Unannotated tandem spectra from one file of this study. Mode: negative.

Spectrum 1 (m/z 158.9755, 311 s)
100.9336(100.0)
115.9208(7.2)
158.9756(6.6)

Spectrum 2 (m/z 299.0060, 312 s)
59.0139(19.4)
174.9926(12.6)
217.0031(100.0)

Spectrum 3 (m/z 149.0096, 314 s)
74.9908(1.5)
93.0014(0.5)
149.0095(100.0)

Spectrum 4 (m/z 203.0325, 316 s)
59.0139(4.2)
79.9574(4.1)
121.0295(100.0)
123.0452(20.1)

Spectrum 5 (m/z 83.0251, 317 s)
68.0017(1.0)
83.0251(100.0)

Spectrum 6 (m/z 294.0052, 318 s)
59.8894(3.2)
61.9884(6.7)
78.9592(12.4)
79.9575(3.7)
80.9653(4.6)
84.8724(3.2)
96.9620(3.5)
132.0459(3.9)
188.8308(3.1)
212.0023(100.0)

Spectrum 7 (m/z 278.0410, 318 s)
121.0297(3.3)
129.0585(14.5)
196.0380(100.0)
278.0411(7.2)

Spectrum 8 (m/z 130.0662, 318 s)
128.0507(21.8)
130.0663(100.0)

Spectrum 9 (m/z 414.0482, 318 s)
59.0139(3.4)
217.0030(18.0)
272.0242(100.0)
332.0452(19.7)
354.0265(9.9)

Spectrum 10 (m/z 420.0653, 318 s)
59.0139(41.2)
128.9447(5.9)
141.0171(58.9)
168.7959(6.0)
174.0560(100.0)
179.9626(8.2)
196.0381(95.3)
213.1950(4.9)
244.7971(5.9)
256.0593(85.1)
278.0410(84.9)
337.9711(10.4)

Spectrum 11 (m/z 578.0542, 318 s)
59.0138(7.2)
79.0571(3.4)
141.0166(5.9)
143.9063(3.5)
146.8234(3.4)
217.0033(65.0)
272.0242(100.0)
299.0058(6.4)
332.0454(37.9)
350.2361(3.5)
354.0268(54.0)
414.0479(6.7)
436.0307(18.8)
463.4258(3.4)

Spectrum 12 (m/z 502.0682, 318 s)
59.0139(23.1)
116.9991(7.7)
141.0171(79.3)
168.2197(7.0)
174.0562(48.0)
179.9626(7.9)
196.0378(49.1)
223.0197(7.5)
256.0591(78.7)
278.0414(100.0)
337.9529(11.7)
360.0447(33.7)
366.0468(7.0)
438.1789(7.1)
